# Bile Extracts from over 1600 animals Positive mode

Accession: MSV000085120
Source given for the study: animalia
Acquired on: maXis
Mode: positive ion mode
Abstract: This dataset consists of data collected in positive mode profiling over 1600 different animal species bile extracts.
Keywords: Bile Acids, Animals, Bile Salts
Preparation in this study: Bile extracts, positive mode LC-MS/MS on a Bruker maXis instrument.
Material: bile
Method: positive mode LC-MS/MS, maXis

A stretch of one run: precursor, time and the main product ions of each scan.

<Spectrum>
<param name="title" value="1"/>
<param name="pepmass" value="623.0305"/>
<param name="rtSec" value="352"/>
<mz>331.9484 393.9677 413.9763 415.9724 455.9854 475.9931 477.9889 540.0059 558.0177 623.0341</mz>
<intensity>14 21 20 18 25 22 42 100 30 91</intensity>
</Spectrum>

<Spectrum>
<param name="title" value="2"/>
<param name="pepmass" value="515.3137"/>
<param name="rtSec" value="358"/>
<mz>104.1081 146.9805 184.0732 313.2679 459.2461 460.2544 464.2753</mz>
<intensity>27 18 5 15 100 11 5</intensity>
</Spectrum>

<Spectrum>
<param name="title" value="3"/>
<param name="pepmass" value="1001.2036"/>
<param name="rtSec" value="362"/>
<mz>184.0720 348.9908 349.0574 350.0608 522.3558</mz>
<intensity>6 6 100 19 11</intensity>
</Spectrum>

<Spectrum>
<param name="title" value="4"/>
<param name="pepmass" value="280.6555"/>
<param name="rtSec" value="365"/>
<mz>104.1089 149.0226 184.0737 190.9678 198.9708 216.9752 228.9758 240.1041 258.0383 263.0851</mz>
<intensity>31 17 100 20 10 17 25 17 11 13</intensity>
</Spectrum>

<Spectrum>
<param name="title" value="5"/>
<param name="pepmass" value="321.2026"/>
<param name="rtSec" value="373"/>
<mz>95.0821 107.0897 109.0989 175.0733 209.0774 256.0060 321.2009</mz>
<intensity>5 4 5 5 23 4 100</intensity>
</Spectrum>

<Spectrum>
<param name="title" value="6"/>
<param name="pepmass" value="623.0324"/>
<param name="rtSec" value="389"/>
<mz>331.9539 393.9676 413.9767 415.9741 455.9893 475.9926 477.9841 540.0059 558.0151 623.0323</mz>
<intensity>13 19 15 14 22 23 36 100 26 90</intensity>
</Spectrum>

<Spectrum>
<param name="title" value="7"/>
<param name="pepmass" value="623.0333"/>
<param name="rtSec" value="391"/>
<mz>393.9684 413.9762 415.9753 455.9855 475.9952 477.9915 540.0076 541.0125 558.0174 623.0338</mz>
<intensity>24 12 17 21 24 36 100 13 33 92</intensity>
</Spectrum>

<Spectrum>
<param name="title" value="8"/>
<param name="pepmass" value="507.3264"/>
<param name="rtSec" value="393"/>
<mz>104.1051 123.1189 156.0688 184.0735 192.0764 292.1935 364.3381 367.3349 462.2707 507.3296</mz>
<intensity>13 4 5 38 4 4 4 6 9 100</intensity>
</Spectrum>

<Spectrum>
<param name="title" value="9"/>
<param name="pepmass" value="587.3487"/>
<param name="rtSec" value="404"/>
<mz>147.9986 301.1392 301.2158 302.1392 303.1476 309.1549 309.1999 310.1990 311.2574</mz>
<intensity>5 100 5 17 6 7 63 12 11</intensity>
</Spectrum>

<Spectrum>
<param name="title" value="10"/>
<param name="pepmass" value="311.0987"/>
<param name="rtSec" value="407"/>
<mz>259.0652 264.0499 279.0723 280.0781 311.0990</mz>
<intensity>4 10 100 15 22</intensity>
</Spectrum>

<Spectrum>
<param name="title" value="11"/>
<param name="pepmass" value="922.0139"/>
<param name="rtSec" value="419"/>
<mz>134.9788 146.9905 161.0290 266.8963 301.1471 302.1387 303.1555 666.4610 725.5616 922.0159</mz>
<intensity>4 5 4 5 32 11 4 5 5 100</intensity>
</Spectrum>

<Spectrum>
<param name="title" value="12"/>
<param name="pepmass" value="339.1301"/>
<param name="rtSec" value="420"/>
<mz>279.0727 280.0754 297.0823 298.0856</mz>
<intensity>100 14 81 13</intensity>
</Spectrum>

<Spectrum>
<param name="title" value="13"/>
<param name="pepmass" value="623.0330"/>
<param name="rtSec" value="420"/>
<mz>331.9510 393.9677 413.9760 415.9691 455.9886 475.9860 477.9909 540.0035 558.0164 623.0288</mz>
<intensity>13 25 16 13 16 21 35 100 34 95</intensity>
</Spectrum>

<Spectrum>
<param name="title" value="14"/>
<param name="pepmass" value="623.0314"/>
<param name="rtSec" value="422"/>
<mz>393.9691 413.9802 415.9735 455.9868 475.9915 477.9899 540.0043 541.0010 558.0154 623.0298</mz>
<intensity>30 10 19 18 27 35 100 10 27 88</intensity>
</Spectrum>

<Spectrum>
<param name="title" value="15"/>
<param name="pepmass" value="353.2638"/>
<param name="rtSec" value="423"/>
<mz>124.9982 184.0731 185.0806 256.2605 264.2181 264.2643 265.2377 265.2721</mz>
<intensity>20 100 9 7 5 45 7 10</intensity>
</Spectrum>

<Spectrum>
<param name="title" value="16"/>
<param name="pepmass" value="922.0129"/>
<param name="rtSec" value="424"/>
<mz>104.1080 107.0856 226.9467 301.0888 301.1360 302.1454 484.1335 517.3133 518.3201 922.0173</mz>
<intensity>8 5 5 6 45 8 5 5 6 100</intensity>
</Spectrum>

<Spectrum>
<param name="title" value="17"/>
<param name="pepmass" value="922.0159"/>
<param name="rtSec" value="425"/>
<mz>245.0589 299.1956 301.1390 302.1458 543.4974 677.9628 725.5864 726.5660 804.5485 922.0135</mz>
<intensity>6 6 38 12 7 9 7 6 7 100</intensity>
</Spectrum>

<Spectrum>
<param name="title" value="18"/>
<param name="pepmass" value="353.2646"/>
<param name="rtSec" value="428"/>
<mz>124.9915 184.0748 185.0753 264.2686 265.2698 266.2798 309.2046 331.2177 353.2693</mz>
<intensity>7 100 8 65 7 4 4 4 15</intensity>
</Spectrum>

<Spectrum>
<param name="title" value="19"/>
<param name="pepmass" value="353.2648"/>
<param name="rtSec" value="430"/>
<mz>122.1012 125.0034 161.1005 168.1507 184.0744 185.0809 256.2723 264.2294 264.2660 265.2657</mz>
<intensity>5 6 4 5 100 10 9 13 60 9</intensity>
</Spectrum>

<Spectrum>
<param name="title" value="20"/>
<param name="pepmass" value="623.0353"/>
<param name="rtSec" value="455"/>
<mz>351.9628 393.9684 413.9779 415.9724 455.9886 475.9988 477.9893 540.0027 558.0263 623.0302</mz>
<intensity>16 24 14 16 17 13 29 100 23 90</intensity>
</Spectrum>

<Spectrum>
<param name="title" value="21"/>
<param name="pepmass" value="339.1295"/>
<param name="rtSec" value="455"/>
<mz>279.0724 280.0742 297.0368 297.0819 298.0890</mz>
<intensity>100 21 5 67 17</intensity>
</Spectrum>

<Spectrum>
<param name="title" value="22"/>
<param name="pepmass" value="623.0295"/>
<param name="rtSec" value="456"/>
<mz>393.9650 413.9780 415.9696 455.9892 475.9937 477.9894 540.0084 541.0107 558.0134 623.0311</mz>
<intensity>22 20 17 19 24 38 95 15 28 100</intensity>
</Spectrum>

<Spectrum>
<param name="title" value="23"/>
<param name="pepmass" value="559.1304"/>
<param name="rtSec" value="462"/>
<mz>184.0740 223.0702 225.0442 227.0399 300.0659 301.0558 357.0603 358.0575 478.3253 559.1306</mz>
<intensity>2 2 6 6 3 5 4 3 3 100</intensity>
</Spectrum>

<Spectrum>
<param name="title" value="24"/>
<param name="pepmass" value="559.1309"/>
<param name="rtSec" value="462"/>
<mz>223.0595 225.0331 225.0613 227.0366 301.0581 357.0651 358.0485 478.3271 479.3379 559.1299</mz>
<intensity>4 6 4 5 4 3 3 5 3 100</intensity>
</Spectrum>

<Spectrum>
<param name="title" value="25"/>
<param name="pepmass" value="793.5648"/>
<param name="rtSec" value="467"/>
<mz>146.9806 184.0730 185.0782 621.4720 622.4883 745.4763 746.4814 782.5645 783.5681</mz>
<intensity>6 100 10 9 5 6 4 11 5</intensity>
</Spectrum>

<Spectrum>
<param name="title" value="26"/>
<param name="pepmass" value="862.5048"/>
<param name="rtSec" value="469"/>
<mz>146.9799 184.0733 621.4916 622.4977 745.3927 745.4753 746.4872 747.4841 804.5591 805.5558</mz>
<intensity>67 47 61 33 14 62 20 16 100 40</intensity>
</Spectrum>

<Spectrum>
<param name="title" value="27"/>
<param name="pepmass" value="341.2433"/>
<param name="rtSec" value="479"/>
<mz>97.0700 105.0763 239.0667 264.0472 277.0717 279.0737 280.0803 281.0729 297.0793 298.0879</mz>
<intensity>5 5 5 8 6 100 17 5 69 14</intensity>
</Spectrum>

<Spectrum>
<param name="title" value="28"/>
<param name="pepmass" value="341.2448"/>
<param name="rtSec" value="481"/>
<mz>97.0980 239.0648 257.0685 264.0595 279.0724 280.0483 280.0743 297.0773 298.0771 298.0980</mz>
<intensity>7 8 7 12 100 10 14 67 14 17</intensity>
</Spectrum>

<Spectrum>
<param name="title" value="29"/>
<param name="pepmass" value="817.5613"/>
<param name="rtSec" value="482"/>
<mz>146.9825 184.0722 185.0754 621.4960 647.5260 745.4188 745.4758 771.4990 804.5575 805.5435</mz>
<intensity>12 100 7 14 6 6 8 6 18 9</intensity>
</Spectrum>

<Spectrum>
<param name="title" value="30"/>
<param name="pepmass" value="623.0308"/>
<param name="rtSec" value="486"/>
<mz>289.9458 331.9576 393.9693 455.9839 457.9827 475.9915 477.9895 540.0085 558.0096 623.0296</mz>
<intensity>15 18 31 22 14 27 51 100 33 99</intensity>
</Spectrum>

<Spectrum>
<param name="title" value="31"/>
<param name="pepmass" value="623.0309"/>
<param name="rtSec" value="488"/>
<mz>331.9511 393.9702 413.9742 455.9802 475.9922 477.9869 540.0042 541.0142 558.0170 623.0308</mz>
<intensity>15 24 18 19 25 41 100 14 32 84</intensity>
</Spectrum>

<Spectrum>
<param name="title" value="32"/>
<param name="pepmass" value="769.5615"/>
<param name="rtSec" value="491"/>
<mz>146.9811 184.0720 597.4884 625.4991 626.5170 627.5323 628.5354 721.4700 758.5683 759.5771</mz>
<intensity>8 100 8 6 5 27 8 8 11 7</intensity>
</Spectrum>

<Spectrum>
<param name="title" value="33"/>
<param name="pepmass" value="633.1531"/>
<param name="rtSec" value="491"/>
<mz>158.9580 224.0657 225.0596 226.9494 297.0859 301.0563 302.0575 355.0707 357.0699 633.1526</mz>
<intensity>2 4 3 3 1 2 2 2 3 100</intensity>
</Spectrum>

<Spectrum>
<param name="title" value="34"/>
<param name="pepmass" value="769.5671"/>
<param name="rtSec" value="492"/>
<mz>146.9818 184.0725 185.0741 597.4849 625.5117 627.5325 628.5368 721.4825 758.5743 759.5811</mz>
<intensity>7 100 6 7 6 23 9 7 9 5</intensity>
</Spectrum>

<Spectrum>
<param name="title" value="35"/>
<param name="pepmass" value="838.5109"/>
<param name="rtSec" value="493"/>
<mz>146.9819 184.0723 185.0771 597.4817 598.4836 721.4362 721.4763 722.4704 780.5474 781.5595</mz>
<intensity>69 100 16 30 11 13 35 13 60 25</intensity>
</Spectrum>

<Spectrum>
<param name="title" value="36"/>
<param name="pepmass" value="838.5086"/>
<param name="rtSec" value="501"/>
<mz>146.9809 184.0709 185.0800 532.9797 575.4970 576.4974 597.4801 721.4758 780.5447 781.5518</mz>
<intensity>46 100 13 10 11 10 30 33 47 18</intensity>
</Spectrum>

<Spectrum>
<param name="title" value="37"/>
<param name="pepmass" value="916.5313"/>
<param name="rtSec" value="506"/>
<mz>146.9802 575.4847 597.4831 598.4801 721.3978 721.4631 722.4579 723.4800 780.5546 781.5587</mz>
<intensity>68 15 57 17 14 32 20 11 100 51</intensity>
</Spectrum>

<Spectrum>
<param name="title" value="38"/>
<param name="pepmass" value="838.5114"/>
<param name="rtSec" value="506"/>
<mz>146.9804 184.0703 185.0725 226.9503 575.5059 597.4908 721.4716 722.4734 780.5485 781.5467</mz>
<intensity>55 100 13 12 10 27 34 16 43 26</intensity>
</Spectrum>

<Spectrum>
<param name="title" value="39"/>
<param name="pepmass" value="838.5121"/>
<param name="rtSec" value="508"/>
<mz>146.9816 184.0730 575.4921 597.4902 598.4822 721.4862 722.4840 780.5503 781.5544 838.5121</mz>
<intensity>58 100 20 37 19 29 14 50 34 15</intensity>
</Spectrum>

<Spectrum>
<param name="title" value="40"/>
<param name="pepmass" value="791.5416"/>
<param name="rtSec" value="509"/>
<mz>120.9656 146.9832 164.0079 184.0736 341.2995 627.5300 649.5159 650.5139 747.4940 791.5349</mz>
<intensity>14 24 38 100 10 15 35 13 17 9</intensity>
</Spectrum>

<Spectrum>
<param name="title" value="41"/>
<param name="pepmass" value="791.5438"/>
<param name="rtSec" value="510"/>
<mz>120.9643 146.9815 164.0074 184.0729 597.4947 627.5355 649.5161 650.5157 747.4879 748.5096</mz>
<intensity>13 18 37 100 9 10 39 16 11 10</intensity>
</Spectrum>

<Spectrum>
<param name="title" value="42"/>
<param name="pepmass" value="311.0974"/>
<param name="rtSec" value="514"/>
<mz>259.0639 264.0483 279.0714 280.0759 311.0975</mz>
<intensity>6 6 100 13 20</intensity>
</Spectrum>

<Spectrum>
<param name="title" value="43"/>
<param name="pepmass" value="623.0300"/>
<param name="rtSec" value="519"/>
<mz>393.9696 413.9753 415.9734 455.9878 475.9486 475.9921 477.9879 540.0058 558.0114 623.0270</mz>
<intensity>27 14 18 16 13 22 34 100 33 78</intensity>
</Spectrum>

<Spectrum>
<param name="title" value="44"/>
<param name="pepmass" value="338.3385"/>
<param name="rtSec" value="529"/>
<mz>109.1019 114.0903 135.0099 135.1140 139.1156 264.0476 279.0718 280.0781 297.0811 298.0794</mz>
<intensity>7 10 9 8 10 7 100 9 77 8</intensity>
</Spectrum>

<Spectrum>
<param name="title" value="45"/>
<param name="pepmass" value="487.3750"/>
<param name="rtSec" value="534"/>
<mz>107.9260 120.9701 158.9670 216.9220 218.9252 226.9631 455.3489 456.3488 485.3523 487.3707</mz>
<intensity>5 5 17 13 6 6 100 33 7 98</intensity>
</Spectrum>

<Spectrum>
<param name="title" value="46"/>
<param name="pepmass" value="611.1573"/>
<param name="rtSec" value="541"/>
<mz>135.0049 200.9528 206.8885 216.9259 218.9173 226.9524 283.2599 328.3213 608.4852 609.3350</mz>
<intensity>23 100 26 53 31 55 75 19 18 82</intensity>
</Spectrum>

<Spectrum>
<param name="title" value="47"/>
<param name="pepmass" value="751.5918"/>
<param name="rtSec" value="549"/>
<mz>109.0986 184.0703 216.9216 218.9157 226.9498 352.8901 361.2827 389.2984 392.2858 751.5847</mz>
<intensity>16 42 74 22 42 17 18 24 15 100</intensity>
</Spectrum>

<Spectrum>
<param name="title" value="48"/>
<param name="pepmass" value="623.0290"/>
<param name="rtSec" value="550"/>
<mz>216.9249 226.9528 393.9611 455.9831 475.9935 477.9935 539.9216 539.9952 558.0166 623.0309</mz>
<intensity>37 44 21 20 25 26 15 83 22 100</intensity>
</Spectrum>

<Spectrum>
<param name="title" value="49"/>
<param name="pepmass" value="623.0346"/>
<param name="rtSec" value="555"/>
<mz>269.9446 289.9442 393.9659 413.9755 455.9933 475.9944 477.9911 540.0020 558.0123 623.0309</mz>
<intensity>21 20 27 25 31 36 60 99 35 100</intensity>
</Spectrum>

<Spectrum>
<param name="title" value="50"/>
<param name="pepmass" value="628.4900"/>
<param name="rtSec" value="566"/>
<mz>158.9706 175.0361 216.9217 218.9220 226.9524 233.0779 560.3997 560.4987 561.5048 562.4139</mz>
<intensity>6 6 10 15 16 6 11 100 48 6</intensity>
</Spectrum>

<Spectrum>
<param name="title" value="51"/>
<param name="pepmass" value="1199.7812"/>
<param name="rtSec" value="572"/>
<mz>158.9574 216.9144 218.9085 226.9514 781.4858 781.5778 806.5539 807.5833 1197.7649 1199.7758</mz>
<intensity>3 3 2 5 3 4 3 3 3 100</intensity>
</Spectrum>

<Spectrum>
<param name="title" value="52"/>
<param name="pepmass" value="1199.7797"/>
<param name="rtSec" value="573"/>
<mz>158.9626 216.9191 226.9272 420.8851 530.8707 556.8250 558.8591 708.6233 780.5612 1199.7799</mz>
<intensity>8 9 13 7 5 5 6 5 13 100</intensity>
</Spectrum>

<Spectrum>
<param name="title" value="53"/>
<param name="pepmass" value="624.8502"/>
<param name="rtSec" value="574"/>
<mz>158.9622 216.9219 218.9150 226.9486 477.9910 539.9811 540.0151 558.0204 622.0301 623.0217</mz>
<intensity>24 30 8 33 10 9 12 8 100 19</intensity>
</Spectrum>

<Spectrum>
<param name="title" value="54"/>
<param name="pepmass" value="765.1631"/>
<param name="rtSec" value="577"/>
<mz>158.9556 164.0080 184.0722 186.0704 200.9541 216.9191 218.9157 226.9474 336.9185 765.1604</mz>
<intensity>8 8 10 6 9 23 19 44 6 100</intensity>
</Spectrum>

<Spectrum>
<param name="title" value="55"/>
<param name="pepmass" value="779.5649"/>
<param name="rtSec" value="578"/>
<mz>146.9812 184.0716 216.9205 226.9507 497.3085 523.3281 575.4965 597.4808 721.4688 779.5634</mz>
<intensity>60 68 16 18 13 27 18 32 17 100</intensity>
</Spectrum>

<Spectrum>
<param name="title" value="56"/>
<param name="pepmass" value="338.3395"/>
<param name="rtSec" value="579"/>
<mz>135.0023 213.0222 264.0416 279.0706 280.0531 280.0795 296.3160 297.0348 297.0850 298.0813</mz>
<intensity>8 7 8 100 7 7 6 12 90 23</intensity>
</Spectrum>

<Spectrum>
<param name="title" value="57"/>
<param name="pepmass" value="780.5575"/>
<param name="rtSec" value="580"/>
<mz>146.9820 184.0729 200.9585 216.9150 226.9519 576.4925 597.4814 721.4699 778.6257 780.5514</mz>
<intensity>34 100 8 8 14 8 23 11 10 16</intensity>
</Spectrum>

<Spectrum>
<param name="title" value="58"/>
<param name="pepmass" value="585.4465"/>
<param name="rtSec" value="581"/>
<mz>176.0634 196.8713 200.9533 216.9198 218.9242 226.9467 244.9905 529.3998 530.3981 585.4428</mz>
<intensity>9 5 13 5 6 9 7 12 5 100</intensity>
</Spectrum>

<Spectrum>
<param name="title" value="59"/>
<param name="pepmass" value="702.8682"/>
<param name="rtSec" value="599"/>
<mz>158.9645 176.0664 184.0733 216.9262 226.9473 294.9492 362.9213 430.9006</mz>
<intensity>22 5 7 11 100 4 5 5</intensity>
</Spectrum>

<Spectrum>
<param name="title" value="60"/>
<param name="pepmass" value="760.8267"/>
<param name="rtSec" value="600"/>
<mz>158.9653 183.9955 184.0726 185.0781 216.9209 218.9207 226.9510 352.8932 420.8733 422.8805</mz>
<intensity>9 5 100 9 33 8 68 16 5 4</intensity>
</Spectrum>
